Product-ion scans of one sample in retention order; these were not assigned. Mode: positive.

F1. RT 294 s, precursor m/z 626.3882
541.0070:11 559.0253:6 623.0309:100 624.0340:25

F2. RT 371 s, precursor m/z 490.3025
195.0763:17 196.0816:15 248.1397:100 249.1420:9 261.1704:15 304.1767:18 305.1799:10 378.2753:53 379.2777:25 490.3007:25

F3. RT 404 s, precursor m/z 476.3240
169.0722:23 195.0758:26 196.0829:51 197.0865:6 263.2378:8 306.2796:14 307.2866:5 337.2743:100 338.2773:12 458.3175:4

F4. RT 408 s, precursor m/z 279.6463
104.1067:45 125.0003:30 131.0024:24 136.9312:24 154.9420:36 180.9590:15 184.0725:100 190.9642:14 198.9686:16 216.9783:37

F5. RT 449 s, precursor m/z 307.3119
305.2926:15 307.3108:100

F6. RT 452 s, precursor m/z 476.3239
169.0712:10 180.0528:4 184.0740:5 195.0760:100 196.0812:23 346.2871:6 364.2955:4 476.3229:8

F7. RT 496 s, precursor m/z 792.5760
146.9819:4 184.0738:100 185.0759:8 605.5505:24 606.5576:12 792.5775:9

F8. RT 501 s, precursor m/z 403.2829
120.0804:15 121.0637:7 166.0851:7 403.2829:100

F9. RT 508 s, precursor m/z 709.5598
349.2128:12 350.2144:12 353.2672:100 354.2714:24 365.2690:5 376.2776:5 379.2831:76 380.2890:13

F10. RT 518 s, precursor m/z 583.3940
366.3376:3 583.3936:100

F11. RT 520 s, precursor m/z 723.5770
367.2834:42 368.2869:10 379.2829:100 380.2868:23

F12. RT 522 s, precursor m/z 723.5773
184.0731:6 367.2827:58 368.2886:13 369.2986:23 370.3049:4 379.2834:100 380.2868:27

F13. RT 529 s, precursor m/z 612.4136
612.4162:100

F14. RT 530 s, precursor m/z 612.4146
301.2188:2 610.4088:2 612.4156:100

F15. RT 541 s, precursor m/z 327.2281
79.0555:5 135.1148:6 284.2937:22 285.3039:6 327.2269:100

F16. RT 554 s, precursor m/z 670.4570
670.4584:100

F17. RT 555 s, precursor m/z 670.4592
184.0721:2 670.4571:100

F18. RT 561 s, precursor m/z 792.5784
146.9821:23 184.0747:98 185.0781:8 186.0757:8 339.2951:9 591.5342:10 605.5531:100 606.5565:46 613.4853:8 737.4924:12

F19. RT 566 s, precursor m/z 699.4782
184.0725:3 699.4794:100

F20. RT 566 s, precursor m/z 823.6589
146.9800:8 184.0733:100 423.3236:19 424.3288:7 441.3357:7 707.4994:11 766.5735:21 767.5691:9 820.6230:9 821.6297:8

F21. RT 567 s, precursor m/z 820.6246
146.9830:10 184.0733:100 185.0779:12 423.3216:5 707.5017:8 759.5284:7 766.5730:15 767.5793:5 818.5379:5 820.6205:7

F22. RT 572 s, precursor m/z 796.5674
146.9817:18 184.0739:100 613.5040:6 614.5198:5 735.5300:8 736.5526:7 737.5052:9 738.5080:6 739.5098:9 794.6063:11

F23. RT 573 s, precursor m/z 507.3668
85.0311:5 195.1016:8 507.3687:100

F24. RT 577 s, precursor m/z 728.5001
184.0734:38 339.2899:15 340.2975:6 392.2978:4 589.4836:6 728.5013:100

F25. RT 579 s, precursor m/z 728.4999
184.0737:29 339.2892:13 392.2921:5 728.4996:100

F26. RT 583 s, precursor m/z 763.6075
146.9820:21 184.0735:100 185.0773:5 279.2707:7 393.2985:10 561.5269:5 707.5007:35 708.5018:13 760.5865:11

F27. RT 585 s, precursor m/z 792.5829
146.9824:23 184.0741:100 185.0782:16 352.2897:8 605.5530:79 606.5534:37 733.5173:13 735.5297:8 737.5102:8 792.5852:14

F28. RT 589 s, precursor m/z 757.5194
184.0736:100 757.5196:27

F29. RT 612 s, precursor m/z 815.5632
158.9643:4 184.0742:100 185.0761:7 196.0826:4 208.0010:10 339.2894:12 812.6171:6 815.5602:36

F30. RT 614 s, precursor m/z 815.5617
184.0738:100 185.0765:9 196.0826:6 207.9993:22 261.2254:10 335.2630:11 339.2909:13 599.5099:6 812.6009:6 815.5622:59

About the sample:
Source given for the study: food metagenome
MS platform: maXis
Preparation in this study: Ethanol extraction (FoodOmics protocol); C18 reversed-phase UHPLC; Bruker maXis Impact qTOF, positive polarity, MS and MS/MS.
Run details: method: C18 reversed-phase UHPLC, maXis Impact, positive mode; extract: ethanol; material: beef
Study: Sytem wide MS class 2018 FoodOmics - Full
